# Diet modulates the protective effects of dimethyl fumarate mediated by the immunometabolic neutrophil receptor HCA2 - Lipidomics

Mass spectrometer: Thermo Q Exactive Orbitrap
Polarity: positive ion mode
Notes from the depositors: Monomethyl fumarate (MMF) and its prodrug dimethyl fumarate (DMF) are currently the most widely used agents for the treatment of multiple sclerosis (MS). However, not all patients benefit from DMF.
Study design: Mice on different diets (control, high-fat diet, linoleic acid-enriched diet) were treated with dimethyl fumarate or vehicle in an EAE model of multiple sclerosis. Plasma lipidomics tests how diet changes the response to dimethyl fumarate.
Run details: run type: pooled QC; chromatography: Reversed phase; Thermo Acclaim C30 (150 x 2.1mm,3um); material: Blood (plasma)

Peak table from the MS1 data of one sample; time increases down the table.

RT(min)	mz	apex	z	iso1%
17.62	726.660	9.3e5	1	47
17.62	1357.320	8.8e5	-	-
17.62	886.745	6.6e5	1	51
17.62	747.524	5.4e5	1	52
17.62	339.032	5.0e5	2	44
17.62	339.282	4.5e5	-	-
17.62	883.498	3.3e5	-	-
17.62	910.519	3.3e5	-	-
17.62	647.558	2.7e5	-	-
17.62	599.503	2.4e5	-	-
17.62	577.515	1.8e5	-	-
17.64	757.553	3.1e6	1	59
17.64	879.741	2.9e6	1	60
17.64	919.733	2.8e6	1	56
17.64	893.718	2.7e6	1	51
17.64	725.638	2.5e6	-	-
17.64	853.726	2.3e6	1	55
17.64	914.778	1.8e6	1	67
17.64	888.762	1.1e6	1	53
17.64	825.540	1.0e6	1	41
17.64	961.518	8.3e5	1	62
17.64	912.764	7.8e5	1	73
17.64	975.533	6.5e5	-	-
17.64	1424.130	5.7e5	1	76
17.64	698.626	5.2e5	-	-
17.64	962.754	4.5e5	1	93
17.64	813.683	4.3e5	1	54
17.64	1314.133	4.2e5	1	72
17.64	1029.503	3.9e5	1	60
17.64	755.650	3.9e5	-	-
17.64	907.543	3.7e5	-	-
17.64	597.487	3.7e5	1	60
17.64	984.735	3.3e5	-	-
17.64	601.516	3.2e5	-	-
17.64	1097.491	2.9e5	-	-
17.64	865.687	2.7e5	-	-
17.64	607.390	2.7e5	-	-
17.64	740.670	2.6e5	-	-
17.64	897.712	2.4e5	-	-
17.64	860.730	2.3e5	-	-
17.64	338.340	2.0e5	-	-
17.64	978.509	2.0e5	-	-
17.64	771.567	1.9e5	-	-
17.64	685.436	1.8e5	-	-
17.64	956.803	1.7e5	-	-
17.64	549.542	1.6e5	-	-
17.68	1377.205	3.2e6	1	99
17.68	994.327	3.1e6	1	92
17.68	634.647	1.2e6	1	48
17.68	1398.132	8.4e5	1	74
17.68	689.518	8.4e5	1	51
17.68	783.571	4.8e5	-	-
17.68	789.618	4.5e5	-	-
17.68	965.805	4.5e5	1	62
17.68	988.770	3.6e5	1	66
17.68	827.715	2.5e5	-	-
17.68	774.635	2.2e5	-	-
17.71	521.455	7.4e6	1	44
17.71	411.345	2.6e6	1	32
17.71	731.556	2.3e6	1	45
17.71	628.372	1.3e6	1	55
17.71	856.713	7.2e5	1	65
17.71	906.716	6.6e5	1	54
17.71	1298.140	5.4e5	1	85
17.71	751.653	4.8e5	1	71
17.71	999.325	4.6e5	-	-
17.71	1587.317	2.6e5	-	-
17.71	1404.224	2.6e5	-	-
17.71	878.696	2.1e5	-	-
17.74	1339.204	9.0e5	1	71
17.74	465.393	5.0e5	-	-
17.74	911.672	3.5e5	1	60
17.74	626.607	1.9e5	-	-
17.78	1272.124	6.3e5	1	81
17.78	1327.207	4.1e5	1	103
17.78	960.783	2.5e5	1	61
17.78	817.629	2.2e5	1	64
17.80	1408.177	3.1e6	1	90
17.80	1128.314	1.6e6	1	112
17.80	660.626	1.2e6	1	49
17.80	638.643	1.1e6	1	45
17.80	631.562	7.7e5	1	50
17.80	608.632	5.7e5	1	47
17.80	549.487	5.0e5	1	38
17.80	620.633	3.2e5	-	-
17.80	565.554	2.2e5	-	-
17.80	630.615	2.1e5	-	-
17.84	519.440	8.9e6	1	36
17.84	605.547	1.4e6	1	44
17.84	1434.194	1.2e6	1	89
17.84	1324.157	3.8e5	1	71
17.84	1380.240	2.3e5	1	52
17.86	757.574	3.2e6	1	56
17.86	1460.210	2.1e6	1	104
17.86	764.675	7.9e5	1	49
17.86	523.472	5.5e5	1	34
17.86	778.665	4.9e5	1	33
17.86	777.671	4.4e5	-	-
17.86	809.587	3.5e5	-	-
17.86	804.683	2.0e5	1	61
